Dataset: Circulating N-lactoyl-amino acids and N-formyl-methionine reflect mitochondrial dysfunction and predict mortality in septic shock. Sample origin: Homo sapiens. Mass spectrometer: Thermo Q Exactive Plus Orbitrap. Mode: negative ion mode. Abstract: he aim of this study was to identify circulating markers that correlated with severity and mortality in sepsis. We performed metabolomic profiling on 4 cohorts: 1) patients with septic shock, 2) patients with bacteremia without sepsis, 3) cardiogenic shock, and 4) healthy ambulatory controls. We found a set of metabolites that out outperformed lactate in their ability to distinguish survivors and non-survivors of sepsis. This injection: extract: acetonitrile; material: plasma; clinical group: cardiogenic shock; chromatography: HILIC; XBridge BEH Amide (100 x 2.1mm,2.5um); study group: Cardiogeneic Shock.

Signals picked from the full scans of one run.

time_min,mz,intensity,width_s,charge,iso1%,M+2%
4.88,83.025,1.1e6,80,-,-,-
4.90,128.035,3.4e7,7,1,6,1
4.90,271.004,2.1e6,6,-,-,-
4.92,124.007,2.3e7,7,1,2,4
4.94,169.062,3.2e6,4,1,11,-
4.94,308.099,1.6e6,15,1,12,-
5.00,89.025,9.5e6,5,-,-,-
5.02,105.019,1.1e7,9,1,4,1
5.02,261.029,9.9e5,8,-,-,-
5.02,160.062,9.6e5,7,-,-,-
5.02,149.055,9.5e5,7,-,-,-
5.04,287.052,1.0e8,6,1,11,2
5.04,111.020,4.1e7,6,1,5,-
5.04,114.056,1.9e7,7,1,5,-
5.04,141.017,8.5e6,51,1,6,-
5.04,180.034,6.1e6,8,1,5,-
5.04,243.062,3.8e6,6,1,9,-
5.04,360.097,2.9e6,7,1,12,5
5.04,187.072,2.0e6,6,-,-,-
5.04,243.124,1.5e6,7,1,13,-
5.04,242.052,1.3e6,15,-,-,-
5.04,136.051,1.2e6,6,-,-,-
5.04,366.117,1.0e6,7,-,-,-
5.06,92.035,2.6e7,5,-,-,-
5.06,101.025,1.5e7,3,-,-,-
5.06,177.041,7.0e6,12,1,8,-
5.06,87.009,6.8e6,5,-,-,-
5.06,294.120,3.8e6,6,1,12,-
5.06,171.078,2.1e6,6,1,7,-
5.06,139.026,2.1e6,8,-,-,-
5.06,72.993,2.1e6,5,-,-,-
5.06,175.072,2.0e6,6,-,-,-
5.06,300.140,1.9e6,6,-,-,-
5.06,89.043,1.8e6,3,-,-,-
5.06,217.048,1.8e6,8,1,8,39
5.06,241.108,1.4e6,6,1,16,-
5.06,210.089,1.2e6,6,-,-,-
5.08,215.033,1.2e8,14,1,7,33
5.08,221.053,6.2e7,14,-,-,-
5.08,71.014,2.3e7,3,-,-,-
5.08,223.050,2.0e7,14,-,-,-
5.08,181.072,7.6e6,7,1,7,-
5.08,85.030,4.8e6,5,-,-,-
5.08,184.098,4.4e6,8,1,10,-
5.08,220.050,3.9e6,13,-,-,-
5.08,199.098,3.4e6,6,1,13,-
5.08,351.141,2.4e6,6,1,13,-
5.08,201.113,1.7e6,6,-,-,-
5.08,364.162,1.6e6,7,1,18,-
5.08,360.131,1.4e6,8,1,18,-
5.08,222.047,1.3e6,14,-,-,-
5.08,100.031,1.2e6,5,-,-,-
5.08,357.161,1.1e6,6,-,-,-
5.08,259.013,1.1e6,6,-,-,-
5.10,74.024,1.4e7,7,-,-,-
5.10,401.698,3.2e6,7,2,41,-
5.10,95.014,2.6e6,5,-,-,-
5.10,299.098,1.8e6,6,-,-,-
5.10,120.038,1.2e6,12,-,-,-
5.10,494.739,1.2e6,6,2,35,-
5.10,305.119,1.2e6,6,-,-,-
5.10,491.729,1.1e6,6,2,40,-
5.12,132.030,3.7e7,7,1,4,1
5.12,319.115,7.2e6,6,1,13,-
5.12,114.020,5.1e6,8,1,7,-
5.12,325.135,3.7e6,6,-,-,-
5.12,311.666,2.8e6,7,2,36,-
5.12,404.708,1.8e6,7,2,35,-
5.12,379.146,1.4e6,15,-,-,-
5.12,312.094,1.1e6,7,-,-,-
5.12,117.038,1.0e6,7,-,-,-
5.14,89.025,5.5e7,10,1,4,2
5.14,149.046,5.1e7,8,1,6,1
5.14,92.035,3.2e7,9,-,-,-
5.14,87.009,7.6e6,5,-,-,-
5.14,446.203,6.9e6,6,1,23,4
5.14,155.046,6.2e6,9,-,-,-
5.14,139.051,6.0e6,6,1,5,-
5.14,342.123,4.5e6,6,1,14,-
5.14,452.223,3.3e6,6,1,16,-
5.14,311.110,3.1e6,6,1,11,6
5.14,75.009,2.5e6,5,-,-,-
5.14,348.143,2.4e6,6,1,8,-
5.14,131.046,2.2e6,6,-,-,-
5.14,196.073,1.6e6,5,-,-,-
5.14,88.041,1.6e6,6,-,-,-
5.14,317.130,1.6e6,6,-,-,-
5.14,162.059,1.4e6,6,-,-,-
5.16,197.082,4.4e6,7,1,13,-
5.16,90.019,4.1e6,9,-,-,-
5.16,173.057,3.2e6,7,-,-,-
5.16,163.061,3.0e6,8,1,8,-
5.16,315.094,2.5e6,8,1,14,-
5.18,135.030,2.8e8,8,1,0,1
5.18,179.056,1.2e8,14,1,7,1
5.18,185.076,6.6e7,12,1,0,1
5.18,113.024,4.4e7,13,1,5,1
5.18,71.014,3.2e7,8,1,4,2
5.18,101.025,3.0e7,10,1,4,2
5.18,119.035,2.8e7,12,-,-,-
5.18,161.046,2.5e7,13,1,6,1
5.18,118.041,2.4e7,12,-,-,-
5.18,143.035,2.0e7,12,1,6,1
5.18,74.024,2.0e7,5,-,-,-
5.18,239.077,1.6e7,13,1,10,2
5.18,105.038,1.5e7,12,-,-,-
5.18,123.048,1.4e7,13,-,-,-
5.18,167.066,1.4e7,13,-,-,-
5.18,136.033,1.2e7,8,1,1,-
5.18,149.055,1.0e7,12,-,-,-
5.18,245.097,8.5e6,12,1,3,2
5.18,131.035,7.9e6,13,1,7,-
5.18,85.030,6.6e6,7,1,6,13
5.18,222.062,5.1e6,13,1,8,-
5.18,184.073,4.2e6,13,-,-,-
5.18,136.052,4.1e6,12,-,-,-
5.18,365.140,4.0e6,10,-,-,-
5.18,359.120,3.9e6,10,1,7,-
5.18,75.009,3.8e6,6,-,-,-
5.18,95.014,3.6e6,6,1,6,-
5.18,89.043,3.5e6,5,-,-,-
5.18,154.062,2.8e6,10,-,-,-
5.18,228.082,2.8e6,13,-,-,-
5.18,72.993,2.6e6,7,-,-,-
5.18,125.024,2.1e6,13,1,8,-
5.18,100.031,2.0e6,7,-,-,-
5.18,321.113,1.5e6,8,-,-,-
5.18,83.014,1.4e6,12,-,-,-
5.18,117.038,1.3e6,6,-,-,-
5.18,310.097,1.1e6,5,1,15,-
5.18,371.160,1.1e6,10,-,-,-
5.20,245.078,1.6e7,7,1,10,-
5.20,373.126,6.4e6,15,1,6,5
5.20,425.142,2.1e6,6,1,19,-
5.20,117.019,1.6e6,7,-,-,-
5.20,431.161,1.1e6,6,-,-,-
5.20,99.009,9.9e5,12,-,-,-
5.21,141.017,7.2e6,22,-,-,-
5.21,367.105,6.3e6,15,1,13,3
5.21,366.109,1.6e6,13,-,-,-
5.21,135.026,1.5e6,7,-,-,-
5.21,372.130,1.4e6,15,-,-,-
5.21,221.067,1.2e6,13,1,12,36
5.23,102.056,3.3e6,5,-,-,-
5.25,167.021,2.0e8,4,1,5,1
5.25,182.032,2.3e7,5,1,6,-
5.25,139.026,3.0e6,5,-,-,-
5.25,319.067,2.7e6,5,1,14,-
5.25,116.929,1.4e6,19,-,-,-
5.25,249.024,1.3e6,4,-,-,-
5.25,256.991,1.1e6,4,-,-,-
5.25,267.110,1.1e6,4,-,-,-
5.27,166.013,7.8e6,6,1,10,-
5.27,183.016,5.3e6,5,-,-,-
5.27,357.032,3.9e6,8,-,-,-
5.27,168.018,2.9e6,7,1,6,-
5.27,315.042,2.3e6,8,-,-,-
5.27,181.000,2.3e6,5,1,4,-
5.27,347.085,1.8e6,7,-,-,-
5.27,145.014,1.3e6,6,-,-,-
5.29,335.050,7.2e7,6,1,10,1
5.29,165.005,1.5e7,6,1,4,5
5.29,154.966,1.1e6,5,-,-,-
5.35,165.040,4.8e6,10,1,6,-
5.35,323.079,2.0e6,8,1,12,-
5.37,149.046,1.6e7,5,1,5,-
5.37,329.109,1.3e6,4,-,-,-
5.37,373.126,9.6e5,5,-,-,-
5.39,155.046,9.6e5,6,-,-,-
5.41,191.056,2.7e6,5,1,7,-
5.43,157.994,7.3e6,4,-,-,-
5.43,89.025,5.7e6,12,-,-,-
5.43,92.035,3.3e6,7,-,-,-
5.43,114.980,2.4e6,5,-,-,-
5.43,119.035,1.8e6,5,-,-,-
5.43,156.983,1.0e6,14,-,-,-
5.47,91.050,2.6e6,5,-,-,-
5.47,156.924,1.1e6,6,-,-,-
5.49,352.945,3.0e7,12,1,9,20
5.49,254.968,1.6e7,12,1,7,15
5.49,450.922,1.4e7,10,1,11,30
5.49,548.899,5.2e6,10,1,14,36
5.49,88.041,4.6e6,3,-,-,-
5.49,310.935,4.4e6,13,1,7,22
5.49,408.911,3.6e6,13,1,9,29
5.49,142.975,3.3e6,14,1,5,8
5.49,646.876,1.9e6,9,1,18,42
5.49,506.888,1.8e6,12,1,12,34
5.49,686.811,1.2e6,12,1,14,41
5.49,392.880,1.1e6,16,-,-,-
5.49,212.957,1.0e6,16,1,6,-
5.51,156.991,3.1e8,14,1,4,8
5.51,139.976,5.5e6,14,1,3,9
5.51,130.051,1.3e6,7,-,-,-
5.53,186.017,1.5e7,7,1,6,8
5.53,384.982,4.8e6,6,1,7,20
5.53,482.959,2.9e6,7,1,8,27
5.53,381.972,1.8e6,6,1,10,16
5.53,580.936,1.3e6,6,1,13,40
5.53,479.949,9.9e5,6,1,11,31
5.55,91.051,6.2e7,6,-,-,-
5.55,189.028,4.7e7,7,1,2,7
5.55,88.041,2.0e7,6,1,3,7
5.55,221.064,9.6e6,6,-,-,-
5.55,218.054,6.2e6,6,1,4,8
5.55,287.005,2.1e6,6,1,4,16
5.55,156.996,2.0e6,14,-,-,-
5.55,156.926,1.5e6,5,1,6,7
5.55,157.055,1.4e6,12,-,-,-
5.55,215.044,1.0e6,6,-,-,-
5.57,168.078,1.7e6,13,1,11,-
5.59,228.039,2.7e6,6,1,9,8
5.59,158.970,2.3e6,19,-,-,-
5.59,130.062,2.1e6,6,1,5,-
5.59,137.996,1.8e6,19,1,4,9
5.59,231.058,1.1e6,6,-,-,-
5.61,114.980,3.0e6,9,1,3,9
5.61,294.903,1.9e6,19,1,6,23
5.63,113.024,2.1e6,6,-,-,-
5.63,201.125,1.4e6,6,1,10,-
5.63,71.014,1.1e6,7,-,-,-
5.65,216.028,3.5e6,5,1,6,6
5.65,173.093,2.7e6,6,1,9,-
5.65,119.017,1.4e6,6,1,4,-
5.67,165.040,1.7e7,7,1,6,1
5.67,229.176,3.5e6,6,1,9,-
5.67,220.119,3.2e6,6,1,10,-
5.67,92.035,2.1e6,14,-,-,-
5.67,275.065,1.9e6,5,-,-,-
5.67,146.082,1.8e6,6,1,6,-
5.67,152.120,1.4e6,6,1,7,-
5.69,118.051,3.2e7,6,1,5,1
5.69,195.051,1.7e7,7,-,-,-
5.69,298.114,3.7e6,6,1,11,-
5.69,304.135,1.7e6,6,1,5,-
5.71,135.030,6.3e6,7,-,-,-
5.71,145.014,5.0e6,5,1,5,-
5.71,161.046,3.4e6,8,-,-,-
5.71,315.042,2.0e6,7,1,11,-
5.73,127.051,8.0e6,6,1,6,-
5.73,74.025,4.0e6,6,1,3,-
5.73,182.032,2.1e6,4,-,-,-
5.73,83.025,2.0e6,12,-,-,-
5.73,94.981,9.8e5,6,-,-,-
5.75,320.997,5.6e6,6,1,10,8
5.75,200.054,5.5e6,5,-,-,-
5.75,238.994,1.6e6,5,-,-,-
5.75,209.054,1.4e6,5,-,-,-
5.75,173.053,1.3e6,5,-,-,-
5.76,158.034,9.2e6,6,-,-,-
5.76,156.028,7.2e6,6,1,7,-
5.76,127.001,6.1e6,5,1,6,-
5.76,403.000,5.2e6,8,1,10,6
5.76,485.003,3.4e6,8,-,-,-
5.76,140.961,2.9e6,6,-,-,-
5.76,322.041,2.3e6,6,-,-,-
5.76,567.006,2.3e6,10,-,-,-
5.76,404.044,2.1e6,5,-,-,-
5.76,649.010,1.8e6,8,1,16,-
5.76,320.034,1.8e6,7,-,-,-
5.76,402.037,1.6e6,5,-,-,-
5.76,240.038,1.3e6,6,-,-,-
5.78,141.010,5.3e6,15,-,-,-
5.78,141.009,2.0e6,8,-,-,-
5.78,486.047,1.1e6,6,-,-,-
5.80,141.022,4.8e6,35,-,-,-
5.80,141.024,2.5e6,33,-,-,-
5.82,209.004,1.1e6,32,-,-,-
5.82,985.009,9.8e5,13,1,26,-
5.84,141.017,7.8e8,35,1,5,1
5.84,305.023,1.7e8,32,1,9,2
5.84,223.020,1.2e8,32,1,6,1
5.84,387.027,1.2e8,32,1,12,2
5.84,469.030,6.3e7,31,1,13,-
5.84,551.033,3.3e7,16,1,16,4
5.84,634.039,3.1e6,17,1,25,5
5.84,797.042,3.0e6,15,-,-,-
5.84,879.045,1.3e6,15,1,25,-
5.84,697.998,1.1e6,13,-,-,-
5.84,455.014,1.0e6,32,-,-,-
5.86,715.039,8.6e6,17,-,-,-
5.86,291.008,2.2e6,32,1,10,-
5.86,341.109,1.9e6,6,-,-,-
5.86,373.011,1.8e6,32,1,11,-
5.86,903.006,1.5e6,14,1,28,-
5.86,206.005,1.4e6,32,-,-,-
5.90,391.071,4.9e6,7,1,13,-
5.90,473.074,3.4e6,6,1,16,-
5.90,637.081,1.3e6,7,1,16,-
5.90,141.035,1.1e6,17,-,-,-
5.92,145.062,2.2e7,7,1,5,-
5.92,227.065,1.9e7,7,1,8,-
5.92,309.068,6.3e6,7,1,10,-
5.92,555.077,2.3e6,6,1,19,-
5.92,167.044,1.3e6,7,-,-,-
5.92,127.051,1.2e6,7,-,-,-
5.92,249.047,1.1e6,6,-,-,-
5.96,154.062,2.2e6,14,-,-,-
5.96,236.065,1.1e6,15,-,-,-
5.98,140.998,1.1e6,15,-,-,-
5.99,189.048,5.7e6,9,-,-,-
5.99,107.045,3.6e6,6,-,-,-
5.99,141.073,3.3e6,17,1,5,-
5.99,186.038,2.5e6,9,1,7,7
5.99,104.036,1.4e6,9,-,-,-
5.99,353.055,1.3e6,7,-,-,-
6.01,140.960,2.0e6,8,-,-,-
6.01,213.049,1.6e6,9,-,-,-
6.01,131.046,1.4e6,9,-,-,-
6.05,193.035,2.0e6,7,-,-,-
6.05,215.067,2.0e6,6,-,-,-
6.05,237.049,1.1e6,6,-,-,-
6.11,146.046,1.7e6,6,-,-,-
6.11,250.081,1.4e6,6,-,-,-
6.11,168.078,1.2e6,7,-,-,-
6.13,141.072,3.5e6,6,-,-,-
6.13,122.022,2.0e6,36,-,-,-
6.17,141.073,3.3e6,10,-,-,-
6.17,140.960,2.8e6,10,-,-,-
6.17,762.961,9.8e5,14,-,-,-
6.19,124.002,2.3e7,35,1,4,1
6.19,591.025,1.7e6,10,1,14,-
6.19,370.011,1.4e6,32,1,11,-
6.19,709.979,1.3e6,8,1,19,-
6.19,844.964,1.1e6,9,1,14,-
6.19,452.014,9.7e5,8,-,-,-
6.19,614.986,9.6e5,18,-,-,-
6.21,633.036,1.6e7,8,-,-,-
6.21,345.016,1.2e7,32,1,9,-
6.21,715.039,9.3e6,8,1,19,-
6.21,427.019,7.4e6,31,1,13,3
6.21,574.994,6.5e6,31,1,15,-
6.21,656.997,6.0e6,10,1,16,6
6.21,509.022,4.8e6,31,1,14,6
6.21,141.012,4.4e6,9,-,-,-
6.21,739.000,4.4e6,9,1,17,4
6.21,140.962,3.3e6,18,-,-,-
6.21,797.042,2.9e6,8,1,22,7
6.21,821.003,2.7e6,8,1,19,-
6.21,288.008,1.7e6,32,1,13,-
6.21,697.998,1.5e6,7,1,22,-
6.21,879.045,1.5e6,7,1,24,-
6.21,668.977,1.2e6,7,-,-,-
6.21,926.967,1.1e6,8,-,-,-
6.21,985.008,9.4e5,6,-,-,-
6.22,181.010,1.8e7,35,1,5,-
6.22,263.013,1.0e7,33,1,7,2
6.22,127.001,6.3e6,14,-,-,-
6.22,141.012,5.9e6,30,-,-,-
6.22,492.991,4.9e6,32,1,14,4
6.22,410.988,4.6e6,32,1,12,3
6.22,471.034,2.1e6,32,-,-,-
6.22,903.006,1.6e6,8,1,22,-
6.22,615.995,1.5e6,8,1,13,-
6.22,627.976,1.1e6,9,-,-,-
6.26,99.007,1.4e7,28,1,2,-
6.26,328.985,1.8e6,25,-,-,-
6.28,246.981,2.2e6,22,-,-,-
6.30,179.056,5.6e7,5,1,6,1
6.30,239.077,2.8e7,5,1,8,2
6.30,154.062,1.4e7,5,1,6,-
6.30,168.078,3.5e6,4,-,-,-
6.30,161.046,3.2e6,6,1,5,-
6.30,145.062,3.1e6,8,-,-,-
6.30,215.033,3.0e6,4,1,8,33
6.30,89.025,2.0e6,6,1,3,7
6.30,165.040,1.9e6,13,-,-,-
6.30,222.062,1.9e6,5,1,7,-
6.30,107.046,1.8e6,5,-,-,-
6.30,83.025,1.5e6,16,-,-,-
6.30,94.981,1.3e6,5,-,-,-
6.30,193.035,1.1e6,5,-,-,-
6.30,155.002,1.1e6,31,-,-,-
6.30,119.017,9.9e5,6,-,-,-
6.30,581.044,9.8e5,4,1,22,20
6.30,87.009,9.8e5,6,-,-,-
6.32,335.035,1.7e7,6,1,19,12
6.32,156.023,1.5e7,6,2,13,-
6.32,417.038,4.3e6,5,1,22,13
6.32,195.051,4.0e6,12,-,-,-
6.32,499.041,2.0e6,5,1,28,14
6.32,157.022,2.0e6,6,2,12,-
6.32,375.027,1.6e6,6,1,18,-
6.34,313.053,5.2e7,7,1,19,13
6.34,133.014,7.2e6,7,1,4,1
6.34,136.033,3.1e6,8,1,5,-
6.34,343.995,2.7e6,6,1,12,-
6.34,291.084,1.8e6,6,1,9,-
6.36,99.007,5.3e6,5,-,-,-
6.36,315.042,3.2e6,7,1,10,2
6.40,112.937,1.3e6,6,-,-,-
6.50,136.033,2.8e6,5,-,-,-
6.52,112.937,1.7e6,10,-,-,-
6.52,200.945,1.2e6,10,1,3,4
6.54,194.928,8.7e7,6,1,0,9
6.54,216.909,6.5e6,6,-,-,-
6.54,118.942,4.1e6,8,-,-,-
6.54,336.859,1.7e6,6,-,-,-
6.54,97.960,1.6e6,6,-,-,-
6.54,176.917,1.3e6,5,-,-,-
